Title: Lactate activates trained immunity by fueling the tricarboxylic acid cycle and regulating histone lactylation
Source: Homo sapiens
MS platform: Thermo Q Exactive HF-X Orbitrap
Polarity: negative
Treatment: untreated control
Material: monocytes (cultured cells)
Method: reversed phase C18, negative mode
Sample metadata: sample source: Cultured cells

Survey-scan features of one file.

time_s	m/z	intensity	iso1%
817	138.988	1.1e4	-
817	134.048	8.4e3	-
817	112.938	3.2e4	-
817	78.959	2.3e4	-
817	101.025	4.3e4	-
817	110.025	7.6e3	-
818	146.939	1.4e5	-
818	80.965	7.7e3	-
818	121.030	1.8e4	-
819	88.988	7.4e4	-
819	146.962	2.5e4	-
819	140.987	8.3e4	-
819	117.020	1.8e4	-
820	138.988	1.1e4	-
820	134.048	7.8e3	-
820	76.970	2.9e4	-
821	118.041	6.0e3	-
822	102.949	3.4e4	-
822	147.030	1.0e4	-
822	112.986	4.1e4	-
822	110.986	5.3e3	-
823	119.035	2.6e4	-
823	133.015	2.0e4	5
823	140.987	8.1e4	-
823	134.048	8.6e3	-
823	151.062	4.5e3	-
824	88.988	8.0e4	-
824	96.970	6.4e4	-
824	102.949	3.6e4	-
824	126.031	3.1e4	-
824	105.020	2.8e4	-
824	118.041	5.9e3	-
825	124.041	4.0e4	-
825	140.986	7.9e4	2
825	101.025	4.5e4	-
825	112.052	7.3e4	-
825	126.031	2.8e4	-
825	130.088	2.4e4	-
825	138.988	1.2e4	-
825	76.970	2.9e4	-
